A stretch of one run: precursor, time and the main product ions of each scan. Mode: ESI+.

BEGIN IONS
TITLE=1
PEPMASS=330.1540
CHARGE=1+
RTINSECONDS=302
313.1968 28
312.2474 48
273.0788 15
271.0246 11
270.2711 100
268.2750 38
258.1177 11
245.0471 15
238.2917 21
213.1092 12
207.0928 26
186.0463 37
145.1772 24
129.0086 12
END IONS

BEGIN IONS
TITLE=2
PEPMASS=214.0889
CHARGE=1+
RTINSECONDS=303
197.1543 100
196.2391 32
195.1856 20
179.0960 17
178.0207 38
172.9482 21
172.0259 15
169.9902 15
164.1048 11
158.0794 43
154.1282 11
103.0885 12
88.1174 60
86.1114 15
END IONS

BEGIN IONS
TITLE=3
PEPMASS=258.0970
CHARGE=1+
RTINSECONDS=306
241.2244 96
240.1815 100
226.2568 15
224.2488 15
216.9399 57
215.0224 11
212.0149 16
199.1800 19
197.9627 21
191.1633 10
188.0298 12
186.1787 13
181.9641 12
143.0941 14
END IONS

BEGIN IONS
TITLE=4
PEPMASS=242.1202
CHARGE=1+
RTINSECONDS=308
225.2000 56
224.1955 100
212.2135 22
206.9584 16
205.9679 21
201.0236 20
198.1019 24
197.2392 28
196.2301 37
182.1613 88
170.1195 19
164.1431 23
121.0639 17
80.9719 33
END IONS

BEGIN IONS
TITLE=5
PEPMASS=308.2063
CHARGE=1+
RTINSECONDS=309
291.2527 5
290.1341 12
218.0734 75
176.0990 100
171.1103 71
144.1428 6
129.0648 50
102.1116 14
END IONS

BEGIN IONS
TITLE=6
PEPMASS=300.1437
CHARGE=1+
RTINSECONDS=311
283.2450 100
282.3063 57
264.0805 32
258.1696 29
254.2404 29
242.0011 30
241.0731 30
240.0626 23
239.1704 14
226.2594 21
214.9619 16
201.0153 14
177.1665 27
168.2054 24
END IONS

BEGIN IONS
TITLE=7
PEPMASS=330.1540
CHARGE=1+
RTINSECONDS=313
313.3065 57
312.2764 52
297.9851 34
273.1354 28
272.0429 72
270.9785 26
270.2377 87
268.2067 78
258.0994 58
244.9297 36
238.2444 25
207.2239 46
186.1300 100
145.0828 27
END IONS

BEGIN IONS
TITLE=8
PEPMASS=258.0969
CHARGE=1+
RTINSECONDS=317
241.1804 100
240.2052 58
228.0237 7
222.1162 13
200.1390 21
198.1721 17
196.0388 19
186.0785 9
166.9635 9
165.0612 6
157.1490 11
146.0628 11
95.1018 11
81.0503 9
END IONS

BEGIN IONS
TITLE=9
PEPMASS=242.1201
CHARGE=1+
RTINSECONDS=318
224.9852 20
224.0456 100
214.1768 13
201.1357 18
200.0107 24
198.9279 11
186.0711 19
183.2332 33
182.1425 87
180.9558 11
156.8480 26
141.0936 17
97.0631 11
81.0556 21
END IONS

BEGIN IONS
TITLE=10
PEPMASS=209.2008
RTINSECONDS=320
191.1985 100
167.1431 28
153.1431 6
149.0042 89
139.1734 14
END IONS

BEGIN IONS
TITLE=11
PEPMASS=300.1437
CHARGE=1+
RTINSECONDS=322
283.1880 100
282.1743 57
272.2568 5
270.0075 8
259.8423 7
255.2043 13
254.1781 14
242.1601 9
241.0323 8
240.1692 8
200.1873 12
198.8481 15
186.9675 9
106.0213 6
END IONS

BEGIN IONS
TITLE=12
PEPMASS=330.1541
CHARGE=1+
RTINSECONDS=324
313.0381 49
312.3065 50
289.7868 13
272.9104 17
272.1565 25
270.9640 12
270.2109 100
269.2090 30
258.1387 14
256.2882 14
245.0852 15
207.2183 25
186.0249 57
145.1501 16
END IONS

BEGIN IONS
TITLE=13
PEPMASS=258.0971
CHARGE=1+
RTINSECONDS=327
241.1664 57
239.9801 100
230.2036 12
223.1621 14
214.2101 12
212.1137 9
200.0298 21
198.1268 9
193.1008 11
189.9905 9
186.2092 12
176.9330 8
104.1216 10
99.1248 8
END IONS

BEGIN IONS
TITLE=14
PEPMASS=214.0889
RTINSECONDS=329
196.1526 100
186.1565 40
179.0072 27
173.0524 51
172.0783 61
166.1117 26
158.9317 22
157.9682 72
157.0519 55
135.1691 19
131.0079 18
123.0833 28
104.9956 22
81.0814 20
END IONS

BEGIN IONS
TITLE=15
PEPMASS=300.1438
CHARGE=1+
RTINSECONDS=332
283.1794 100
282.2261 72
273.3285 22
262.8546 9
258.9595 13
245.1110 13
243.1276 23
241.0527 28
240.1098 34
225.1683 9
215.0867 14
210.1258 12
200.0465 10
106.1292 14
END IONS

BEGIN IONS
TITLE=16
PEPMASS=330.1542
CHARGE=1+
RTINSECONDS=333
313.2388 32
312.3886 63
311.3527 13
294.1552 17
272.9799 14
272.1584 36
271.0547 22
270.2536 100
258.0877 29
253.1398 17
207.1263 19
186.1076 69
145.1629 21
130.1135 13
END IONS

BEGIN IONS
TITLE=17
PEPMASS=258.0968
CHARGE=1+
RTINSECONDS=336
243.1761 24
241.0793 100
222.1497 32
217.0278 23
216.1314 15
215.1168 8
213.0326 20
200.1409 19
198.0213 70
186.0142 9
173.0657 8
159.0199 9
126.0628 9
90.0938 8
END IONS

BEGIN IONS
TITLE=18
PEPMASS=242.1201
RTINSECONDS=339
225.2106 47
224.2687 100
214.1777 13
210.1125 7
206.2013 8
204.1941 7
198.0008 34
186.2016 8
184.0075 15
182.2163 27
169.1395 6
156.9577 9
81.0503 22
58.0809 18
END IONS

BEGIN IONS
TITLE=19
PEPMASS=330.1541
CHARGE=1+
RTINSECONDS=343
313.0867 33
312.1841 30
311.3038 13
299.7170 12
272.1431 28
270.8271 10
270.1903 100
268.3082 32
258.2046 23
255.1743 11
238.2839 12
187.0850 11
186.0894 58
145.0876 19
END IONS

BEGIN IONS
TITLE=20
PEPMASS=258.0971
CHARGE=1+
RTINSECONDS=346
242.0970 18
241.2197 42
240.1702 100
230.2895 9
223.2798 8
216.8218 19
213.9678 8
198.9205 15
198.1876 38
187.1747 11
185.0862 8
162.1517 9
131.1346 9
129.1619 13
END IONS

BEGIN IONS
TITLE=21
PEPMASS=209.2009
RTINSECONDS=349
191.0309 100
167.0715 36
149.0608 85
139.1048 18
135.1035 6
END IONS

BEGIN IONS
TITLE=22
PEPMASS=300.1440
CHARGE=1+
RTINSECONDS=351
300.1397 100
283.3535 24
282.1141 22
265.3035 4
264.3221 2
258.2461 2
243.2798 3
240.0945 3
226.1655 6
215.0774 3
200.0277 9
199.0837 6
157.0432 3
81.0936 3
END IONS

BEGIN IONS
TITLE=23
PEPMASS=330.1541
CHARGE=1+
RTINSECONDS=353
313.2468 24
312.3203 83
289.2753 11
272.1352 18
271.1065 13
270.2622 100
268.3228 63
258.2006 23
257.2173 11
244.9678 13
207.1858 13
186.1098 51
145.1880 29
130.0825 10
END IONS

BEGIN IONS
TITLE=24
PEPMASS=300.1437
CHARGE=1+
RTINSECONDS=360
283.3417 100
282.3189 42
265.1530 9
264.3011 42
260.2319 8
254.2231 9
240.9616 36
240.1189 45
232.1073 10
225.1062 10
214.9148 11
200.0906 18
199.1548 30
186.1953 8
END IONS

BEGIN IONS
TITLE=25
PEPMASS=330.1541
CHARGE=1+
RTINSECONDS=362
313.2372 37
312.2711 42
311.2640 16
295.1052 6
273.0073 7
272.1784 29
271.0754 14
270.1507 100
268.2653 52
258.2838 12
207.1606 25
186.9946 11
185.9604 41
130.0908 15
END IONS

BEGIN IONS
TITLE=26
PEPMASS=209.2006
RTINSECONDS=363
191.0407 100
181.1579 5
167.0903 33
153.1672 5
148.9752 90
139.0983 21
100.1132 8
END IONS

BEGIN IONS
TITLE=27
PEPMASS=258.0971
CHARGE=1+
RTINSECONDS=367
241.2785 100
226.0919 16
223.2665 15
215.0940 22
200.7978 23
199.9251 30
198.9302 38
198.0208 30
186.0681 52
159.1198 19
158.0841 13
155.1209 17
152.0126 12
123.1285 17
END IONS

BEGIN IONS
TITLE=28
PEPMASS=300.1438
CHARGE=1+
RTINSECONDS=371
283.2756 100
282.1419 90
272.2279 14
259.0341 29
254.1789 11
243.1858 15
241.9986 47
241.0247 46
239.9885 44
226.2755 19
214.9415 79
198.0704 15
147.1648 13
81.0179 10
END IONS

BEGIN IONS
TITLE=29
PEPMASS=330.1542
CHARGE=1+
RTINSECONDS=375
313.2423 30
312.3414 44
289.0811 11
273.3104 11
272.0647 18
271.0303 10
270.2487 100
258.0717 11
256.1812 11
244.9641 10
207.1864 16
188.1189 10
186.1795 48
130.0877 11
END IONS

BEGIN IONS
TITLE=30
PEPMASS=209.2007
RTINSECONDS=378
191.0464 90
167.0352 53
166.1990 5
153.1761 6
152.1179 5
149.0539 100
139.1416 20
END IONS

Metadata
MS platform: LTQ Velos ETD
Run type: blank
Method: lipidomics LC-MS/MS positive mode
Title: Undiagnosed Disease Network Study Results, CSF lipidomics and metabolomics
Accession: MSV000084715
